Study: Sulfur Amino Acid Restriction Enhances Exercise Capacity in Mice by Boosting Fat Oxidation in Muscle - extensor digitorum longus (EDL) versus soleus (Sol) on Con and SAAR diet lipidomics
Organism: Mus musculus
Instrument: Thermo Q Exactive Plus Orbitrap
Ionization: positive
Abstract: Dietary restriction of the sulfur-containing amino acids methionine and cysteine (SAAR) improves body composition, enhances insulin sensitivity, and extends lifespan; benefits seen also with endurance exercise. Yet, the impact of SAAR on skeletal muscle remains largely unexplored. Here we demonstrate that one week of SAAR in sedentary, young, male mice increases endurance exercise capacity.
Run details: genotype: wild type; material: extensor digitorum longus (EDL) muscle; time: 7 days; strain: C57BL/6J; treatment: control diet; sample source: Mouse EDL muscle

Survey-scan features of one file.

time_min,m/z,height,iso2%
18.26,685.434,1.7e5,-
18.26,474.306,1.6e5,-
18.26,634.452,1.5e5,-
18.28,399.177,7.0e5,-
18.28,646.934,5.0e5,-
18.28,708.511,2.9e5,-
18.28,598.555,1.8e5,-
18.28,556.508,1.7e5,-
18.28,584.540,1.6e5,-
18.28,371.326,1.6e5,-
18.28,690.019,1.5e5,-
18.28,741.599,1.5e5,-
18.30,539.482,7.2e5,-
18.30,788.751,4.2e5,-
18.30,622.650,3.2e5,-
18.30,666.600,3.1e5,-
18.30,791.707,1.5e5,-
18.33,935.810,7.5e5,-
18.33,814.445,5.3e5,-
18.33,627.463,4.2e5,-
18.33,692.728,3.0e5,-
18.35,525.466,1.1e6,-
18.35,891.568,7.7e5,-
18.35,837.521,7.4e5,-
18.35,918.811,4.2e5,-
18.35,542.493,2.8e5,-
18.35,774.661,2.3e5,-
18.35,719.649,1.5e5,-
18.37,381.167,3.1e5,-
18.37,816.754,2.8e5,-
18.37,817.610,1.7e5,-
18.37,871.738,1.6e5,-
18.40,828.699,3.7e5,-
18.40,556.530,3.3e5,-
18.40,727.578,2.6e5,-
18.40,832.738,2.5e5,-
18.42,724.644,2.3e5,-
18.42,844.737,2.3e5,-
18.42,448.269,1.7e5,-
18.44,419.242,3.4e5,-
18.44,300.232,3.2e5,-
18.44,600.556,1.7e5,-
18.44,269.226,1.7e5,-
18.47,888.764,9.1e5,-
18.47,812.675,3.9e5,-
18.47,901.682,3.5e5,-
18.47,960.822,2.9e5,-
18.47,642.306,2.9e5,-
18.47,314.247,2.5e5,-
18.47,451.487,2.5e5,-
18.47,527.319,1.7e5,-
18.49,988.788,3.9e5,-
18.49,437.272,3.5e5,-
18.49,832.882,2.3e5,-
18.49,892.722,2.2e5,-
18.49,478.280,1.7e5,-
18.49,782.723,1.7e5,-
18.49,420.218,1.5e5,-
18.51,395.225,5.3e5,-
18.51,750.660,5.3e5,-
18.51,539.482,5.0e5,-
18.51,265.252,3.4e5,-
18.51,321.315,2.7e5,-
18.51,870.753,2.7e5,-
18.51,858.753,2.7e5,-
18.51,931.916,1.6e5,-
18.51,970.843,1.5e5,-
18.51,550.592,1.5e5,-
18.54,914.780,7.8e5,-
18.54,654.602,2.4e5,-
18.54,522.524,2.2e5,-
18.54,833.605,1.6e5,-
18.56,776.676,6.3e5,-
18.56,540.535,3.2e5,-
18.56,894.811,2.4e5,-
18.56,823.505,2.0e5,-
18.58,572.540,1.3e6,-
18.58,607.493,4.9e5,-
18.58,808.738,3.6e5,-
18.58,581.550,2.6e5,-
18.58,794.723,2.4e5,-
18.58,482.529,2.0e5,-
18.58,698.665,1.6e5,-
18.61,645.487,7.6e5,-
18.61,598.576,4.1e5,-
18.61,811.921,3.5e5,-
18.61,441.299,3.4e5,-
18.61,838.748,3.3e5,-
18.61,951.883,3.2e5,-
18.61,465.502,3.0e5,-
18.61,918.739,2.8e5,-
18.61,555.513,2.5e5,-
18.61,575.409,2.1e5,-
18.61,251.127,1.8e5,-
18.61,619.638,1.7e5,-
18.61,649.660,1.7e5,-
18.61,468.389,1.5e5,-
18.63,853.680,1.0e6,69
18.63,854.701,9.2e5,32
18.63,891.696,8.6e5,14
18.63,713.549,7.1e5,-
18.63,826.668,6.0e5,-
18.63,535.378,5.9e5,-
18.63,603.440,5.8e5,-
18.63,467.315,5.5e5,-
18.63,509.362,5.5e5,-
18.63,968.911,5.3e5,-
18.63,828.685,5.3e5,-
18.63,827.672,5.1e5,-
18.63,577.424,4.8e5,-
18.63,926.721,4.8e5,-
18.63,399.252,4.0e5,-
18.63,591.440,3.8e5,-
18.63,455.315,3.7e5,-
18.63,813.392,3.7e5,-
18.63,671.502,3.7e5,-
18.63,523.378,3.4e5,-
18.63,777.616,2.9e5,-
18.63,373.237,2.9e5,-
18.63,936.742,2.7e5,-
18.63,922.729,2.5e5,-
18.63,331.190,2.5e5,-
18.63,263.127,2.3e5,-
18.63,699.534,2.2e5,-
18.63,327.304,2.1e5,-
18.63,748.827,2.0e5,-
18.63,599.554,1.9e5,-
18.63,763.603,1.9e5,-
18.63,940.738,1.7e5,-
18.63,424.362,1.6e5,-
18.63,387.252,1.5e5,-
18.65,802.693,8.0e5,-
18.65,884.712,4.4e5,-
18.65,833.584,3.4e5,-
18.65,659.503,2.8e5,-
18.65,920.826,1.9e5,-
18.65,910.727,1.8e5,-
18.65,739.565,1.7e5,-
18.65,707.605,1.4e5,-
18.68,838.690,7.0e5,-
18.68,641.478,6.3e5,-
18.68,611.456,3.8e5,-
18.68,612.592,2.6e5,-
18.68,548.540,1.8e5,-
18.68,843.694,1.8e5,-
18.68,719.648,1.8e5,-
18.68,259.241,1.6e5,-
18.70,820.738,7.4e5,-
18.70,633.654,2.0e5,-
18.70,884.768,1.7e5,-
18.72,834.753,9.9e5,14
18.72,769.632,2.5e5,-
18.72,972.770,2.3e5,-
18.72,811.497,2.1e5,-
18.72,847.561,1.5e5,-
18.75,798.691,4.4e5,-
18.75,944.755,3.8e5,-
18.75,550.592,2.3e5,-
18.75,726.659,2.1e5,-
18.75,831.717,1.5e5,-
18.77,864.706,1.4e6,-
18.77,846.753,1.1e6,-
18.77,828.705,1.1e6,-
18.77,800.668,3.4e5,-
18.77,650.680,2.7e5,-
18.77,325.310,2.1e5,-
18.79,485.272,3.0e5,-
18.79,866.556,2.7e5,-
18.79,739.748,1.7e5,-
18.79,411.310,1.6e5,-
18.82,436.269,1.4e6,-
18.82,752.675,6.8e5,-
18.82,795.646,5.7e5,-
18.82,919.600,4.8e5,-
18.82,419.261,4.7e5,-
18.82,440.267,3.0e5,-
18.82,720.758,2.9e5,-
18.82,842.476,2.8e5,-
18.82,428.336,2.2e5,-
18.82,377.195,2.2e5,-
18.82,862.749,1.6e5,-
18.82,893.583,1.5e5,-
18.84,466.258,8.7e5,-
18.84,546.285,2.9e5,-
18.84,402.207,2.5e5,-
18.84,910.785,1.8e5,-
18.84,626.589,1.6e5,-
18.86,567.513,6.5e5,-
18.86,916.795,5.7e5,-
18.86,784.676,5.4e5,-
18.86,556.508,4.6e5,-
18.86,479.319,4.0e5,-
18.86,251.164,4.0e5,-
18.86,592.508,3.6e5,-
18.86,539.482,3.2e5,-
18.86,584.540,2.5e5,-
18.86,570.545,2.1e5,-
18.89,484.269,8.9e5,-
18.89,797.687,8.0e5,-
18.89,854.722,8.0e5,-
18.89,584.561,7.3e5,-
18.89,929.714,5.3e5,-
18.89,283.263,2.6e5,-
18.89,804.778,2.4e5,-
18.89,874.930,1.9e5,-
18.89,922.785,1.8e5,-
18.89,316.284,1.7e5,-
18.89,288.253,1.5e5,-
18.89,888.764,1.5e5,-
18.89,937.804,1.5e5,-
18.91,760.585,1.4e6,-
18.91,758.569,1.3e6,-
18.91,553.497,1.0e6,-
18.91,834.600,5.1e5,-
18.91,760.526,3.7e5,-
18.91,570.524,3.4e5,-
18.91,764.524,3.2e5,-
18.91,767.583,2.3e5,-
18.91,448.269,2.2e5,-
18.91,820.718,2.1e5,-
18.93,478.316,1.3e6,-
18.93,920.754,1.1e6,-
18.93,821.661,1.1e6,18
18.93,890.722,9.8e5,-
18.93,655.494,6.7e5,-
18.93,418.222,4.4e5,-
18.93,762.842,2.7e5,-
18.93,690.978,2.2e5,-
18.93,858.753,1.8e5,-
18.96,377.214,4.8e5,-
18.96,810.754,3.3e5,-
18.96,871.677,2.0e5,-
18.96,647.669,1.7e5,-
18.96,605.500,1.5e5,-
18.96,949.804,1.5e5,-
18.98,866.779,6.8e5,-
18.98,878.722,2.9e5,-
18.98,336.326,2.4e5,-
18.98,458.180,2.2e5,-
18.98,436.232,2.1e5,-
18.98,429.321,1.9e5,-
18.98,945.045,1.7e5,-
18.98,778.722,1.6e5,-
18.98,420.218,1.5e5,-
19.00,946.769,1.0e6,-
19.00,822.753,6.6e5,23
19.00,851.788,3.9e5,-
19.00,479.518,3.4e5,-
19.00,613.271,3.3e5,-
19.00,771.646,3.2e5,-
19.00,970.806,2.4e5,-
19.00,940.738,2.3e5,-
19.00,343.295,1.9e5,-
19.00,507.513,1.8e5,-
19.00,884.770,1.7e5,-
19.00,496.545,1.7e5,-
19.00,369.351,1.5e5,-
19.03,916.738,1.4e6,-
19.03,870.755,1.0e6,-
19.03,847.677,9.9e5,18
19.03,785.679,1.8e5,-
19.05,550.555,6.3e5,-
19.05,533.529,3.8e5,-
19.05,892.795,3.6e5,-
19.05,568.566,2.7e5,-
19.05,846.732,2.4e5,-
19.07,821.740,1.3e6,-
19.07,635.524,4.2e5,-
19.07,777.718,3.8e5,-
19.07,340.348,2.6e5,-
19.07,664.696,2.3e5,-
19.07,626.607,2.1e5,-
19.07,513.304,2.0e5,-
19.07,904.737,1.9e5,-
19.07,920.790,1.7e5,-
19.07,493.425,1.7e5,-
19.07,941.741,1.6e5,-
19.10,797.661,1.2e6,13
19.10,521.456,7.1e5,-
19.10,834.754,3.8e5,-
19.10,493.533,3.3e5,-
19.10,936.800,2.1e5,-
19.10,549.487,2.0e5,-
19.10,763.703,1.6e5,-
19.12,924.800,1.4e6,-
19.12,754.691,6.0e5,53
19.12,669.509,3.5e5,-
19.12,864.765,3.5e5,-
19.12,510.560,3.1e5,-
19.12,948.801,2.3e5,-
19.12,494.537,1.8e5,-
19.12,791.994,1.8e5,-
19.12,506.332,1.7e5,-
19.14,896.770,1.2e6,-
19.14,873.692,1.0e6,-
19.14,918.811,4.0e5,-
19.14,974.814,3.7e5,-
19.14,872.748,3.2e5,-
19.14,465.376,3.0e5,-
19.14,748.790,2.3e5,-
19.14,495.440,2.3e5,-
19.14,661.685,2.3e5,-
19.14,570.457,1.7e5,-
19.14,910.784,1.6e5,-
19.16,890.779,7.2e5,-
19.16,860.768,6.9e5,-
19.16,880.737,5.5e5,-
19.16,966.752,4.4e5,-
19.16,897.692,3.9e5,-
19.16,962.815,3.8e5,-
19.16,817.973,3.5e5,-
19.16,811.702,2.6e5,-
19.16,734.774,2.3e5,-
19.16,659.600,2.1e5,-
19.16,634.451,1.6e5,-
19.16,533.414,1.6e5,-
19.16,446.310,1.5e5,-
19.16,576.374,1.5e5,-
19.19,942.754,1.2e6,-
19.19,922.768,9.2e5,-
19.19,946.805,4.3e5,-
19.19,519.440,4.0e5,-
19.19,932.788,3.4e5,-
19.19,860.751,2.8e5,-
19.19,874.747,2.5e5,-
19.19,705.630,1.6e5,-
19.19,839.650,1.6e5,-
19.19,690.018,1.5e5,-
19.21,678.712,3.1e5,-
19.21,820.474,2.3e5,-
19.21,461.289,2.0e5,-
19.21,692.015,1.6e5,-
19.23,644.560,4.1e5,-
19.23,762.805,2.6e5,-
19.23,576.571,2.4e5,-
19.23,893.584,2.0e5,-
19.23,564.571,2.0e5,-
19.23,817.983,2.0e5,-
19.23,438.378,1.9e5,-
19.23,316.284,1.8e5,-
19.23,641.597,1.7e5,-
19.23,524.576,1.6e5,-
19.23,754.765,1.5e5,-
19.26,972.822,6.5e5,-
19.28,976.832,1.2e6,-
19.28,948.784,8.7e5,-
19.28,909.764,8.7e5,-
19.28,899.709,8.4e5,-
19.28,916.795,7.7e5,-
19.28,922.784,6.3e5,-
19.28,898.764,5.5e5,-
19.28,845.528,4.7e5,-
19.28,493.408,3.4e5,-
19.28,886.766,3.0e5,-
19.28,923.706,2.9e5,-
19.28,988.833,2.9e5,-
19.28,865.666,2.5e5,-
19.28,418.279,2.0e5,-
19.28,638.627,1.9e5,-
19.28,798.763,1.8e5,-
19.28,945.827,1.6e5,-
19.28,689.019,1.5e5,-
19.30,886.784,9.3e5,-
19.30,863.691,8.7e5,-
19.30,843.958,5.5e5,-
19.30,827.711,4.1e5,-
19.30,931.840,4.1e5,-
19.30,667.662,3.4e5,-
19.30,992.769,2.5e5,-
19.30,684.660,2.1e5,-
19.30,720.759,2.0e5,-
19.30,474.305,1.6e5,-
19.33,950.794,8.9e5,-
19.33,958.803,3.0e5,-
19.33,650.004,1.7e5,-
19.35,964.810,2.6e5,-
19.35,784.778,2.4e5,-
19.35,512.415,2.0e5,-
19.35,538.591,1.7e5,-
19.37,838.785,8.7e5,24
19.37,932.770,4.3e5,-
19.37,853.801,3.8e5,-
19.37,824.768,3.5e5,-
19.37,891.684,3.3e5,-
19.37,612.591,3.3e5,-
19.37,938.785,1.4e5,-
19.40,758.568,1.2e6,-
19.40,760.584,9.6e5,-
19.40,935.779,9.2e5,-
19.40,912.802,8.4e5,-
19.40,942.811,8.0e5,-
19.40,906.752,6.4e5,-
19.40,869.936,5.6e5,-
19.40,853.727,5.2e5,-
19.40,871.583,5.1e5,-
19.40,924.783,3.6e5,-
19.40,799.677,3.5e5,-
19.40,848.665,3.4e5,-
19.40,984.820,2.9e5,-
19.40,767.583,2.5e5,-
